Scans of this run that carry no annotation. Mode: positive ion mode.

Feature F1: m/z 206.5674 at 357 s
77.042:15 95.054:15 105.039:100 106.044:6 117.006:6 160.999:25 179.011:59 184.013:3 197.021:75 198.028:5

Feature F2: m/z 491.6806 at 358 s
105.039:45 149.067:68 215.034:12 285.079:10 334.114:100 335.117:14 371.099:15 389.111:10 475.131:35 476.134:10

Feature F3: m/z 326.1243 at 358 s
95.053:7 105.039:76 106.042:7 149.067:100 150.071:8 181.043:5 199.055:14 207.063:5 225.073:9 303.087:7

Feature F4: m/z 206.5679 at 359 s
77.042:18 95.053:19 105.039:93 106.044:6 147.991:5 160.999:21 179.011:48 184.016:5 197.023:100 198.026:8

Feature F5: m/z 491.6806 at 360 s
105.039:41 149.067:65 215.034:11 285.079:9 334.114:100 335.117:15 371.099:15 389.111:10 475.130:33 476.134:9

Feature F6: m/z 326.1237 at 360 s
95.053:4 105.039:81 106.042:6 149.067:100 150.070:9 199.055:17 200.058:4 207.061:4 225.072:10 303.085:6

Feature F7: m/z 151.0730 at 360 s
77.042:25 78.046:2 95.054:32 96.057:3 105.040:100 106.043:12 149.068:17

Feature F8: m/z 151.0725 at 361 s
77.042:26 78.046:3 95.053:31 96.057:4 105.040:100 106.043:12 149.067:17

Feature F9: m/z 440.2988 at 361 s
95.089:5 105.038:6 109.107:6 149.067:15 155.018:5 268.278:14 299.273:100 300.276:23 399.095:9 438.288:9

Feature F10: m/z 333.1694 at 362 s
95.054:2 105.039:48 106.042:3 149.067:100 150.071:13 160.999:3 179.011:7 197.022:12 215.034:18 285.078:2

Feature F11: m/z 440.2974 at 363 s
95.090:5 98.989:4 105.039:4 149.068:6 155.018:10 268.277:14 299.273:100 300.276:23 355.233:4 373.244:13

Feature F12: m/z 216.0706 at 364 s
77.043:9 95.054:13 105.039:100 106.042:4 160.999:27 179.011:44 187.126:6 189.053:7 197.021:71 199.074:5

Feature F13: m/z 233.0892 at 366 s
131.006:19 149.020:46 153.031:21 167.029:19 171.041:41 183.040:22 189.052:86 207.065:18 209.059:44 227.069:100

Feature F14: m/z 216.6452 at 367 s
77.041:6 95.055:6 105.038:49 106.043:7 117.006:6 161.000:16 171.040:9 179.010:30 197.022:58 215.034:100

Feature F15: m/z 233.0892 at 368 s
131.007:46 149.019:38 153.030:44 167.030:31 171.042:69 189.052:78 201.054:29 209.058:45 227.071:100 231.065:29

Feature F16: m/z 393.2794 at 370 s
95.089:13 107.090:14 247.096:18 261.113:12 263.090:12 355.233:32 373.245:64 375.278:19 391.261:71 393.278:100

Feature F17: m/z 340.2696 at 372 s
81.072:10 95.091:15 105.038:27 107.090:18 119.092:10 121.036:10 163.084:56 338.123:100 338.254:46 340.269:45

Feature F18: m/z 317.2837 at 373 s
81.073:4 83.089:4 95.089:8 105.038:40 107.090:4 109.106:8 123.122:5 141.135:4 149.067:100 150.070:11

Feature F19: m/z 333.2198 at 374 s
105.038:36 106.043:4 149.066:100 150.070:17 229.087:6 233.081:7 247.096:6 285.078:3 331.202:6 333.219:12

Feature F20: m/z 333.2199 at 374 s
95.090:5 105.038:39 121.107:4 135.123:4 149.066:100 150.071:10 229.086:4 247.100:9 331.202:5 333.219:17

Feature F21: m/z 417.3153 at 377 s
106.056:25 107.089:16 145.068:61 149.104:16 163.078:18 237.232:25 266.260:25 271.218:22 415.264:28 415.322:100

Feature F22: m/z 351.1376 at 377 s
135.122:10 159.128:8 165.100:18 233.081:10 247.100:18 311.207:13 329.220:14 349.214:20 349.252:12 351.136:100

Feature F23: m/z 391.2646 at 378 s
107.090:10 145.109:9 149.068:18 159.126:8 163.083:15 245.083:8 329.221:8 389.248:27 389.282:12 391.265:100

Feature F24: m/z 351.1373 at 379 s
93.073:5 119.092:4 165.099:14 247.090:4 277.148:5 311.202:13 329.219:7 349.213:12 349.254:8 351.137:100

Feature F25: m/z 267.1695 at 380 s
81.074:10 135.123:11 154.948:15 172.961:8 190.970:10 197.020:8 215.033:12 249.157:34 265.154:13 267.170:100

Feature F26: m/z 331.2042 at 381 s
95.090:9 105.039:37 119.055:31 149.066:100 150.070:11 163.082:37 222.018:5 311.207:8 329.213:11 331.204:48

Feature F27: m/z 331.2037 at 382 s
105.038:39 107.090:8 119.053:15 135.122:6 149.067:100 149.138:6 150.071:9 163.083:19 282.044:8 331.203:46

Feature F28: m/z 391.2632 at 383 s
95.090:4 135.121:5 147.125:3 163.084:3 329.215:3 365.181:5 369.209:4 389.246:8 389.281:5 391.264:100

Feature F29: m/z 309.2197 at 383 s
81.038:4 123.050:12 151.082:3 151.121:4 165.099:76 166.103:8 179.116:13 193.132:100 194.136:9 263.215:6

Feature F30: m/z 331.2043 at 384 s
95.090:11 105.038:31 107.091:13 149.067:100 204.006:10 222.019:12 264.030:10 282.042:31 329.220:11 331.205:94

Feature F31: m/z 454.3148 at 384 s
95.090:3 98.989:9 109.107:3 155.018:27 173.029:3 239.248:4 282.294:16 283.295:4 313.289:100 314.292:23

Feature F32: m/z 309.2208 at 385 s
107.091:5 123.049:11 147.124:6 165.099:100 166.103:11 179.116:13 193.132:51 263.213:5 291.209:6 307.202:6

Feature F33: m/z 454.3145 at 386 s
95.089:4 98.989:13 155.018:34 173.029:4 282.294:13 283.297:4 313.290:100 314.293:23 315.299:4 451.320:4

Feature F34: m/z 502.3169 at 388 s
121.108:5 133.108:5 135.087:4 485.347:5 499.298:15 499.367:31 499.392:30 500.362:18 500.402:18 502.317:100

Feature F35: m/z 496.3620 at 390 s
104.112:24 125.005:6 152.081:9 165.098:7 184.082:100 185.086:6 313.290:5 493.336:15 494.339:7 496.359:19

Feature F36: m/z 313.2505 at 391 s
95.092:3 105.038:45 107.090:4 121.108:3 125.066:6 133.108:3 149.067:100 150.072:4 245.081:3 313.251:16

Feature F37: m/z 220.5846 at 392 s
77.042:8 95.055:11 105.039:54 105.074:5 161.001:13 179.010:28 197.023:63 203.071:8 215.034:100 216.038:6

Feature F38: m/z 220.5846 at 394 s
77.044:8 95.054:13 105.040:68 106.039:7 160.998:15 179.011:42 197.022:83 215.034:100 216.037:10 217.087:11

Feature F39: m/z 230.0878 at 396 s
56.971:3 77.043:9 95.054:12 105.039:73 117.007:4 160.999:20 179.011:39 197.022:49 215.034:100 216.034:4

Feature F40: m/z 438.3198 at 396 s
107.090:11 155.017:11 266.298:100 267.302:28 284.310:15 395.278:34 396.277:11 413.285:15 435.296:22 438.323:16

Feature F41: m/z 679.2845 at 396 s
335.235:6 337.121:100 338.125:22 339.127:2 365.154:68 366.157:15 676.436:10 676.937:6 677.446:7

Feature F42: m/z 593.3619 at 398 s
180.111:36 181.114:4 299.154:4 301.170:100 302.173:21 303.175:2 305.202:2

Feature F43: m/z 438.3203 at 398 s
109.106:8 149.104:8 155.079:15 266.298:100 267.300:23 284.310:24 364.280:9 435.294:14 436.295:11 438.317:16

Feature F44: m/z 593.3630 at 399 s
180.111:35 181.114:4 299.154:3 301.170:100 302.174:21 303.177:2 305.202:2

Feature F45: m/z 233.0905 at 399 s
77.042:6 95.054:9 105.039:73 161.000:19 179.012:32 189.053:6 197.023:70 215.033:100 216.036:7 231.100:6

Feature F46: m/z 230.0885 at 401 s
56.970:3 77.043:8 95.054:11 105.039:73 106.044:4 161.000:16 179.011:38 197.023:71 215.035:100 216.040:3

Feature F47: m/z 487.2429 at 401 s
180.111:57 229.146:22 242.082:20 289.170:45 301.171:100 302.173:24 313.289:22 345.130:20 363.143:20 367.173:39

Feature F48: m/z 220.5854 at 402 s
77.043:11 95.055:14 105.040:90 161.000:23 179.012:53 197.023:79 198.027:5 199.057:4 215.035:100 216.038:9

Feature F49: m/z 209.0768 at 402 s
77.043:10 95.055:20 105.040:100 117.006:8 161.000:17 179.011:27 185.058:9 189.058:10 197.024:70 203.072:8

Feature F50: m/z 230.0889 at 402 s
77.043:7 95.054:10 105.040:74 161.001:20 179.012:39 197.023:73 198.026:4 211.040:4 215.035:100 216.037:4

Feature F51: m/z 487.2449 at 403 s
180.111:52 289.170:43 301.171:100 302.175:23 313.291:28 345.133:23 349.162:23 363.144:23 367.175:32 419.199:23

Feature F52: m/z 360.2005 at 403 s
95.055:3 105.039:100 106.043:8 161.000:2 163.085:99 164.088:9 179.012:5 197.023:8 215.035:13

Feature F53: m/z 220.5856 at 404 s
77.043:7 95.054:13 105.039:68 117.007:3 161.001:17 179.012:37 197.023:69 198.030:4 215.036:100 216.036:4

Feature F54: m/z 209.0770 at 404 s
77.043:17 95.054:19 105.040:100 147.006:7 149.067:9 161.001:15 179.012:38 197.023:68 198.026:6 203.073:7

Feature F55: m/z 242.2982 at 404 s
95.055:7 105.039:65 106.043:7 117.004:6 161.000:16 179.012:37 197.024:57 215.035:100 216.037:9 242.295:9

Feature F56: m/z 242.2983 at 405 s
95.055:10 105.039:82 106.041:8 117.007:8 160.999:9 179.012:39 197.024:62 215.035:100 216.039:12 242.296:12

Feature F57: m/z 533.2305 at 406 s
105.039:85 163.085:100 215.035:16 301.127:29 362.148:71 362.650:29 399.134:53 503.166:79 504.169:25 521.177:31

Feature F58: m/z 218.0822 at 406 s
77.041:7 95.054:10 105.040:75 117.008:6 150.994:8 157.026:6 161.000:12 179.010:24 197.023:46 215.035:100

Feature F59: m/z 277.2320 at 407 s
79.060:20 81.074:30 93.075:26 95.091:26 107.091:26 133.110:17 179.012:26 197.023:52 215.035:100 273.153:24

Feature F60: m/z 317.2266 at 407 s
105.039:34 107.092:2 149.068:100 150.071:7 180.111:4 273.155:2 317.228:13

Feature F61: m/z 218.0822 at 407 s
77.044:10 95.053:12 105.039:74 117.005:8 161.002:15 179.013:34 197.024:52 198.029:6 203.072:7 215.035:100

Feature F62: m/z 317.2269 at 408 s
105.040:40 133.108:2 149.068:100 150.071:5 273.156:4 317.229:5

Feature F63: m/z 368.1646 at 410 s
105.040:6 243.113:5 244.117:4 365.157:25 366.160:100

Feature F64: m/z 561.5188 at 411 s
89.064:9 133.093:15 307.280:10 407.228:9 419.412:9 451.254:10 543.507:12 559.359:12 559.411:23 561.519:100

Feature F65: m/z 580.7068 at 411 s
89.065:9 133.094:12 177.122:8 247.220:7 407.226:7 451.253:7 578.397:14 578.700:45 579.034:36 580.706:100

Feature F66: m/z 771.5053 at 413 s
133.093:5 144.085:3 177.123:3 247.220:3 291.249:3 399.310:7 768.498:4 769.008:3 769.511:3 771.505:100

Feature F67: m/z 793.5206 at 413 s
133.093:5 247.219:3 433.287:4 451.299:11 452.301:3 790.512:4 791.020:4 791.534:4 791.590:5 793.520:100

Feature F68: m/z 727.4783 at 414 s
89.065:3 133.094:5 144.086:3 177.123:3 247.221:3 291.250:2 451.257:2 724.469:5 724.974:4 727.478:100

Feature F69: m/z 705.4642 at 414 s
89.065:2 133.094:4 144.086:2 177.123:2 247.220:3 291.249:2 702.455:5 702.959:4 703.460:3 705.464:100

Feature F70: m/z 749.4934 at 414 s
133.094:4 144.086:3 177.124:3 247.221:3 341.305:3 359.316:18 746.482:4 746.992:4 747.496:3 749.493:100

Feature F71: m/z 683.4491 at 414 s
89.065:2 133.094:4 177.123:2 247.221:3 291.250:2 451.256:2 680.439:5 680.943:4 681.447:2 683.450:100

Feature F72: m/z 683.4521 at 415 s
89.065:3 133.094:5 144.086:2 177.123:2 247.221:3 407.228:2 680.442:5 680.943:4 681.445:2 683.451:100

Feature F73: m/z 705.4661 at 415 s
89.065:2 133.094:4 177.123:2 247.222:3 291.250:2 451.257:2 702.457:4 702.961:4 703.461:2 705.466:100

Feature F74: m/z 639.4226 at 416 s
89.065:3 133.094:4 177.124:2 247.221:3 291.251:2 407.228:2 636.414:7 636.917:4 637.409:4 639.423:100

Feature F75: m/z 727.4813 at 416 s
133.094:5 144.086:2 177.123:2 247.221:3 291.250:2 451.258:2 724.473:5 724.975:4 725.480:3 727.481:100

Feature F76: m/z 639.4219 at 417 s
89.065:2 133.094:4 177.124:2 247.221:3 291.249:2 451.257:2 636.414:7 636.914:5 637.401:4 639.422:100

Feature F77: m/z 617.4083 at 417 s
89.065:2 133.094:3 144.086:2 177.123:2 247.222:3 319.245:6 614.398:7 614.901:5 615.401:3 617.408:100

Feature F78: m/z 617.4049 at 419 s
89.065:2 133.093:3 177.124:2 247.221:3 319.243:20 320.246:4 614.397:7 614.898:5 615.401:4 617.405:100

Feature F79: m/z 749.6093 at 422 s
135.124:5 147.125:4 161.141:6 321.275:4 339.286:27 340.290:8 357.298:100 358.301:29 375.309:22 376.313:7

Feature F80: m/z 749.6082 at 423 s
135.124:5 147.125:4 161.141:6 321.275:4 339.286:28 340.289:8 357.297:100 358.301:28 375.309:18 376.312:5

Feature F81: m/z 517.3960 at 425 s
89.065:1 133.093:1 431.269:1 449.278:2 515.345:2 515.388:2 517.397:100

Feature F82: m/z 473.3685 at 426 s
89.064:1 133.093:1 161.142:1 165.100:4 251.093:1 449.281:1 450.307:1 471.323:1 471.364:1 473.370:100

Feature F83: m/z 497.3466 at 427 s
98.989:3 155.019:9 165.100:4 241.231:3 431.270:3 449.281:6 494.337:13 494.839:8 495.340:5 497.346:100

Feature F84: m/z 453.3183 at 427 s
89.065:3 133.093:3 151.084:5 251.094:3 277.111:3 371.229:4 450.311:30 450.809:22 451.314:9 453.318:100

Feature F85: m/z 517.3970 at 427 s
89.063:1 133.093:2 144.085:1 177.123:1 227.139:1 449.282:1 515.285:1 515.348:3 515.389:2 517.398:100

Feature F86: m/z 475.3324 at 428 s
165.100:11 472.323:12 472.825:8 473.370:100 475.332:59

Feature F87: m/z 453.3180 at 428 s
133.093:4 151.083:3 207.065:2 251.094:3 277.111:3 450.310:27 450.811:19 451.317:8 451.813:3 453.318:100

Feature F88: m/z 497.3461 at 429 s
89.064:2 98.990:2 133.094:2 155.019:5 165.100:3 481.352:2 494.338:12 494.839:7 495.341:4 497.347:100

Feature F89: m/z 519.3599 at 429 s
89.064:2 133.093:3 177.122:2 251.094:1 516.352:9 516.855:7 517.398:47 519.361:100

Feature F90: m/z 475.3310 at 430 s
89.064:3 133.093:3 165.099:14 166.102:2 177.121:2 251.094:2 472.323:18 472.825:13 473.369:74 475.331:100

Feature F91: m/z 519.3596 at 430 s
89.064:2 133.094:3 144.085:1 177.123:1 333.204:1 516.350:10 516.853:7 517.397:43 519.359:100

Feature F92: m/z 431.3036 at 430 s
161.141:17 253.208:23 271.220:100 272.223:25 355.281:7 413.326:17 428.294:18 428.796:14 429.341:62 431.303:20

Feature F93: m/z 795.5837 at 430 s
499.365:1 793.567:2 795.583:100

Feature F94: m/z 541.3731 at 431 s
89.064:2 133.092:3 144.083:1 177.122:2 241.228:1 257.180:2 538.365:9 538.867:7 539.370:4 541.373:100

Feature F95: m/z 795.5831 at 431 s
793.568:1 795.584:100

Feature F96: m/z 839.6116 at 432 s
133.093:1 837.588:1 839.612:100

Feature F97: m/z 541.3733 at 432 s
89.064:2 133.092:4 144.084:1 177.123:2 241.229:1 289.179:1 538.367:11 538.865:6 539.374:4 541.374:100

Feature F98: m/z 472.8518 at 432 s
85.106:33 89.065:74 133.092:100 165.099:39 177.122:63 233.081:29 251.092:30 277.109:53 450.307:45 471.343:52

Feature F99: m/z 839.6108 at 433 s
133.093:1 837.594:1 839.612:100

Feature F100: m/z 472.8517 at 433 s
89.064:85 133.093:100 144.084:29 177.122:43 207.066:31 251.093:37 277.111:40 333.208:23 447.261:22 450.309:44

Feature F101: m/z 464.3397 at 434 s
85.105:28 89.064:73 133.092:92 149.103:38 165.100:100 177.121:27 251.093:28 318.221:25 439.286:37 461.309:59

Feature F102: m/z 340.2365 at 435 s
161.074:8 163.084:10 181.047:8 207.064:20 233.082:13 251.092:26 277.110:18 318.222:11 321.138:10 340.236:100

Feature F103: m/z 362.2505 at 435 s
163.035:5 207.065:15 227.115:5 233.082:12 251.095:24 277.110:18 321.140:6 340.235:11 340.740:5 362.251:100

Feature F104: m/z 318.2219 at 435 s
161.074:14 163.037:17 183.088:11 207.064:36 227.118:13 233.082:22 251.093:40 277.110:33 296.209:13 318.223:100

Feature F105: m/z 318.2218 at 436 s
150.070:12 161.075:14 163.036:15 183.089:11 207.065:31 233.081:19 251.093:32 277.108:24 296.211:13 318.222:100

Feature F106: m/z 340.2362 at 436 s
105.038:10 161.074:10 163.037:10 163.084:10 207.064:18 233.081:17 251.093:28 277.111:19 318.224:13 340.236:100

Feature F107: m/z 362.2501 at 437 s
161.072:5 189.052:6 207.065:15 233.082:15 251.093:22 271.143:6 277.110:22 321.138:6 340.238:14 362.250:100

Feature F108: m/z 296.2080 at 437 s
161.073:31 163.037:23 181.048:24 183.087:31 205.102:22 207.065:54 233.081:28 251.092:47 277.109:33 296.209:100

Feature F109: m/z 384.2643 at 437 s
207.065:13 233.080:7 251.093:21 277.108:15 321.141:6 355.235:7 362.249:15 365.166:6 373.245:7 384.265:100

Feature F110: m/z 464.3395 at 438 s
71.090:7 89.064:28 133.093:28 165.100:100 166.104:12 177.122:10 318.221:16 318.725:7 355.233:7 461.312:8

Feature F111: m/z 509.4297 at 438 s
85.105:17 89.064:81 133.093:100 177.121:40 251.093:14 333.203:15 362.252:32 362.754:20 464.337:17 507.352:34

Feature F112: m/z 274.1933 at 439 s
148.064:26 161.073:53 163.038:61 181.048:39 183.087:54 189.053:36 207.064:100 233.081:50 251.094:74 274.195:83

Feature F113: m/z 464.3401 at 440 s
89.064:23 133.094:18 149.104:6 165.100:100 166.102:8 177.122:8 205.134:6 318.222:11 333.206:6 355.234:7

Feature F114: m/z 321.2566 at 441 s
163.037:19 189.054:17 207.065:30 233.081:17 251.094:26 277.109:23 278.114:14 318.723:71 319.225:14 321.256:100

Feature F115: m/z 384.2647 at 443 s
207.065:13 233.082:8 251.093:18 277.109:13 321.135:5 355.232:14 362.249:9 362.750:5 373.244:9 384.264:100

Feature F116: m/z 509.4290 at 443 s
85.105:16 89.063:99 133.092:100 177.121:46 251.094:20 274.193:17 362.251:41 362.750:16 506.375:18 507.350:18

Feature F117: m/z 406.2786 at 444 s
149.104:4 181.047:4 207.065:6 233.080:6 251.093:13 277.112:11 315.173:4 384.264:12 384.769:8 406.279:100

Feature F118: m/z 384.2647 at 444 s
161.074:6 163.035:7 207.064:11 233.083:10 251.091:17 277.111:17 321.137:6 362.251:16 362.750:6 384.265:100

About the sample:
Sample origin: Homo sapiens
Instrument: impact
Method: C18 RP-UHPLC, positive mode, Bruker Maxis Impact
Material: Stool
Dataset: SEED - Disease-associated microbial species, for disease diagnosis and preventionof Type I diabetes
